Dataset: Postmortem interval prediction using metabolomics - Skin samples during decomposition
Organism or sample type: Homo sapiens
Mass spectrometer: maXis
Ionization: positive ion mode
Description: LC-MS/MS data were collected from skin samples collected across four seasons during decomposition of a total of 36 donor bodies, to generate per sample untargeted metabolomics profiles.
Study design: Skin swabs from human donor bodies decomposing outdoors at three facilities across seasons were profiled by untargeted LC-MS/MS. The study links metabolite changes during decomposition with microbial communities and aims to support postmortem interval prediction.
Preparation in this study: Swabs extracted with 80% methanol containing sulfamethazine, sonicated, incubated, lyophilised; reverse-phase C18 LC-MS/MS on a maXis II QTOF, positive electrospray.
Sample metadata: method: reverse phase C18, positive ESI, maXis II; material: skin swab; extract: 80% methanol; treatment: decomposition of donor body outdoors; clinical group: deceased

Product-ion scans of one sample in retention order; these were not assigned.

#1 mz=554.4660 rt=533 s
mass | Int. (%)
152.104 | 8
155.099 | 11
170.119 | 16
174.118 | 9
213.150 | 100
214.151 | 13
221.000 | 9
233.143 | 8
236.211 | 9
238.221 | 7
240.189 | 60
241.192 | 13
272.101 | 8
272.153 | 8
297.280 | 38
298.231 | 35
299.243 | 11
317.245 | 8
323.222 | 9
323.296 | 59
324.292 | 20
535.509 | 7

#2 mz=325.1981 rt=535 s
mass | Int. (%)
95.089 | 8
110.098 | 8
207.183 | 6
243.171 | 7
262.123 | 2
267.178 | 6
279.238 | 11
306.244 | 8
310.233 | 7
323.194 | 9
323.290 | 28
325.200 | 100

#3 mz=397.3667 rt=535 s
mass | Int. (%)
81.049 | 16
159.119 | 20
169.143 | 24
175.106 | 15
183.160 | 25
194.177 | 16
199.117 | 13
239.139 | 16
240.171 | 18
243.161 | 19
265.242 | 13
282.232 | 15
291.297 | 22
309.215 | 13
309.251 | 20
309.321 | 100
310.315 | 51
311.309 | 16
340.368 | 27
378.324 | 14
395.314 | 25
395.364 | 40

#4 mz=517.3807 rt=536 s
mass | Int. (%)
95.087 | 7
105.065 | 9
164.987 | 6
175.026 | 6
189.123 | 5
189.159 | 6
235.118 | 6
242.215 | 8
248.137 | 7
261.103 | 5
263.199 | 6
264.172 | 7
265.182 | 8
269.285 | 6
307.133 | 7
309.329 | 7
319.265 | 5
323.289 | 7
402.189 | 6
515.338 | 8
515.365 | 8
517.384 | 100

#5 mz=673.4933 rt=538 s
mass | Int. (%)
135.121 | 13
175.136 | 16
221.205 | 13
263.230 | 18
265.146 | 12
291.154 | 15
323.221 | 12
323.295 | 17
377.309 | 13
391.239 | 25
393.259 | 15
475.288 | 15
545.378 | 23
557.387 | 21
559.397 | 18
615.500 | 18
657.516 | 12
670.446 | 14
671.280 | 12
671.440 | 46
671.498 | 70
673.502 | 100

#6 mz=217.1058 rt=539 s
mass | Int. (%)
88.110 | 32
217.104 | 100

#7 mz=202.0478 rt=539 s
mass | Int. (%)
95.084 | 4
202.049 | 100

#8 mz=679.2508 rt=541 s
mass | Int. (%)
89.057 | 6
213.149 | 8
253.144 | 6
265.254 | 7
282.175 | 5
285.228 | 4
323.293 | 8
336.989 | 4
337.102 | 41
338.114 | 11
352.282 | 4
365.133 | 100
366.057 | 4
366.142 | 16
367.140 | 4
394.309 | 7
399.325 | 5
422.352 | 4
664.443 | 6
676.514 | 12
676.567 | 5
677.501 | 11

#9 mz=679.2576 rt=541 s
mass | Int. (%)
133.093 | 5
208.185 | 5
279.231 | 6
294.210 | 5
323.290 | 12
337.047 | 11
337.108 | 68
338.107 | 17
359.274 | 5
365.134 | 100
366.133 | 28
393.293 | 8
393.319 | 6
394.295 | 6
395.292 | 6
675.484 | 10
676.509 | 11
676.553 | 10
677.460 | 6
677.494 | 9
677.541 | 13
677.599 | 5

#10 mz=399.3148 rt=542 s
mass | Int. (%)
91.054 | 13
97.071 | 11
121.106 | 9
201.165 | 10
228.166 | 12
239.169 | 6
383.176 | 9
397.338 | 10
399.310 | 100

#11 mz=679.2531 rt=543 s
mass | Int. (%)
107.084 | 6
170.148 | 4
240.129 | 4
279.185 | 5
323.278 | 4
333.158 | 5
337.054 | 11
337.106 | 54
337.262 | 4
338.042 | 7
338.093 | 7
350.253 | 4
365.072 | 10
365.135 | 100
366.050 | 4
366.141 | 24
367.140 | 5
391.185 | 6
394.308 | 5
456.368 | 4
676.578 | 5
677.481 | 5

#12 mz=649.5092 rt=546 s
mass | Int. (%)
161.096 | 5
247.126 | 7
257.189 | 11
275.200 | 14
291.194 | 5
293.156 | 5
293.222 | 5
323.287 | 13
324.282 | 5
337.048 | 17
337.102 | 100
337.277 | 6
338.107 | 19
349.240 | 6
367.248 | 6
477.359 | 6
531.396 | 5
615.493 | 14
616.500 | 7
646.471 | 6
647.473 | 11
649.518 | 9

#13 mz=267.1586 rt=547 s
mass | Int. (%)
171.121 | 14
205.109 | 13
207.143 | 8
209.104 | 8
229.987 | 4
249.142 | 11
249.745 | 7
251.138 | 8
251.204 | 11
267.156 | 100

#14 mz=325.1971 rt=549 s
mass | Int. (%)
135.083 | 10
207.152 | 9
267.144 | 5
269.105 | 7
283.056 | 5
284.295 | 5
323.232 | 8
323.299 | 9
325.194 | 100

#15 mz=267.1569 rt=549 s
mass | Int. (%)
98.984 | 19
99.035 | 21
121.099 | 20
207.161 | 17
211.112 | 19
223.208 | 13
249.189 | 13
250.170 | 15
251.188 | 19
267.156 | 100

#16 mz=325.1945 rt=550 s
mass | Int. (%)
127.048 | 7
269.130 | 11
277.189 | 10
295.212 | 6
306.224 | 12
308.238 | 8
309.208 | 3
323.116 | 9
323.167 | 14
323.264 | 13
325.198 | 100

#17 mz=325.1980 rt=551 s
mass | Int. (%)
85.923 | 8
94.066 | 17
127.134 | 9
183.094 | 13
223.085 | 9
239.219 | 8
256.265 | 14
278.848 | 2
291.177 | 11
306.208 | 7
321.852 | 7
323.155 | 6
323.172 | 7
323.264 | 7
323.297 | 35
325.201 | 100

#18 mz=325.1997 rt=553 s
mass | Int. (%)
86.096 | 99
109.109 | 90
151.107 | 74
171.118 | 100
181.095 | 73
183.166 | 70
211.080 | 60
239.228 | 44
253.234 | 34
270.166 | 74
270.262 | 44
308.336 | 96
309.227 | 61
323.072 | 66
323.179 | 69
323.269 | 71

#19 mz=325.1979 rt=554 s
mass | Int. (%)
126.130 | 9
161.003 | 5
239.237 | 4
267.147 | 8
269.152 | 3
307.214 | 5
308.139 | 5
308.338 | 9
323.288 | 8
325.197 | 100

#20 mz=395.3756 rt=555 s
mass | Int. (%)
91.051 | 71
133.074 | 83
151.123 | 57
157.107 | 100
164.101 | 49
175.092 | 43
187.143 | 42
199.110 | 52
199.150 | 38
201.165 | 48
208.212 | 44
209.130 | 44
211.137 | 80
247.252 | 51
283.252 | 77
289.260 | 56
296.200 | 70
337.099 | 40
350.281 | 54
354.346 | 78
380.366 | 40
393.230 | 42

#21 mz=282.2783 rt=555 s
mass | Int. (%)
95.086 | 14
139.112 | 22
156.127 | 24
205.127 | 20
264.263 | 14
280.179 | 16
282.275 | 100

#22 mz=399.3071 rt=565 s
mass | Int. (%)
113.059 | 13
116.066 | 17
187.109 | 4
195.116 | 15
261.255 | 11
277.222 | 4
337.108 | 8
373.791 | 5
380.315 | 10
381.184 | 11
397.233 | 12
397.298 | 30
397.349 | 93
399.310 | 100

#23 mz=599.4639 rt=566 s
mass | Int. (%)
101.094 | 36
123.068 | 24
175.134 | 22
195.084 | 23
279.229 | 39
297.233 | 67
297.272 | 26
298.243 | 31
313.176 | 26
317.209 | 100
319.197 | 22
319.232 | 42
324.306 | 22
331.215 | 26
365.132 | 24
411.376 | 25
500.374 | 28
520.506 | 21
578.508 | 54
579.453 | 26
596.490 | 24
597.496 | 27

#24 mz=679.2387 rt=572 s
mass | Int. (%)
112.884 | 3
135.108 | 4
195.121 | 4
229.130 | 4
235.198 | 3
283.264 | 26
284.268 | 11
329.162 | 3
337.103 | 45
338.105 | 13
365.048 | 7
365.137 | 100
366.135 | 26
531.403 | 4
616.566 | 4
625.162 | 3
675.500 | 4
676.465 | 5
676.545 | 4
676.603 | 7
677.522 | 10
677.582 | 9

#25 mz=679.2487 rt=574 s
mass | Int. (%)
101.072 | 5
224.202 | 5
279.205 | 4
283.260 | 29
284.272 | 4
337.026 | 4
337.104 | 40
338.115 | 9
339.111 | 4
361.194 | 4
365.101 | 28
365.138 | 100
366.114 | 10
366.145 | 33
517.395 | 3
532.255 | 4
660.591 | 6
676.477 | 6
676.539 | 5
676.613 | 9
677.517 | 7
677.551 | 11

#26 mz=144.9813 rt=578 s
mass | Int. (%)
121.939 | 6
121.965 | 100
126.100 | 19

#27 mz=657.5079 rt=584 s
mass | Int. (%)
109.099 | 22
183.142 | 18
195.097 | 18
209.055 | 16
252.071 | 18
259.175 | 17
264.269 | 19
283.263 | 27
325.323 | 17
335.225 | 18
432.310 | 18
436.296 | 16
445.225 | 19
486.162 | 21
517.375 | 17
539.405 | 26
569.418 | 100
570.434 | 33
571.419 | 18
572.398 | 24
589.574 | 16
639.466 | 24

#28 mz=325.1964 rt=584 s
mass | Int. (%)
207.132 | 20
211.071 | 19
267.108 | 5
283.042 | 20
302.975 | 9
305.250 | 18
307.195 | 14
323.291 | 29
325.196 | 100

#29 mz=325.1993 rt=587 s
mass | Int. (%)
156.983 | 12
173.098 | 13
209.147 | 18
211.060 | 12
265.251 | 15
291.190 | 14
307.203 | 7
307.257 | 15
323.183 | 24
323.299 | 11
325.197 | 100

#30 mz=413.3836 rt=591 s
mass | Int. (%)
97.064 | 14
119.090 | 17
196.220 | 16
241.202 | 17
255.212 | 15
288.120 | 16
295.058 | 6
309.283 | 4
339.296 | 13
411.303 | 5
413.378 | 100

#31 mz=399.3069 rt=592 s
mass | Int. (%)
203.022 | 15
203.184 | 11
236.105 | 13
296.046 | 13
299.161 | 11
337.119 | 21
397.393 | 14
399.303 | 100

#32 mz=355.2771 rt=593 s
mass | Int. (%)
222.043 | 5
276.805 | 4
279.226 | 7
355.277 | 100

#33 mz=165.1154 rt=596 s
mass | Int. (%)
81.042 | 5
84.064 | 7
124.083 | 6
125.080 | 10
126.063 | 7
134.968 | 10
148.089 | 16
165.115 | 100

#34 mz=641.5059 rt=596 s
mass | Int. (%)
117.089 | 33
226.950 | 13
251.184 | 17
254.990 | 12
293.225 | 27
308.895 | 13
309.289 | 12
323.233 | 18
325.116 | 21
325.205 | 49
336.977 | 15
337.112 | 32
338.108 | 16
362.845 | 13
389.241 | 14
444.808 | 14
570.845 | 16
621.409 | 12
638.502 | 15
638.545 | 34
639.519 | 23
641.509 | 100

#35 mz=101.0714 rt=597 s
mass | Int. (%)
90.529 | 14
94.925 | 12
98.519 | 14
101.072 | 100

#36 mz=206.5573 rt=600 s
mass | Int. (%)
81.036 | 10
91.045 | 5
105.007 | 13
105.032 | 100
105.990 | 7
106.042 | 11
125.969 | 14
136.971 | 9
138.966 | 11
144.001 | 11
144.125 | 11
155.008 | 10
159.973 | 8
161.981 | 12
162.010 | 48
178.104 | 6
185.032 | 8
195.004 | 13
197.012 | 6
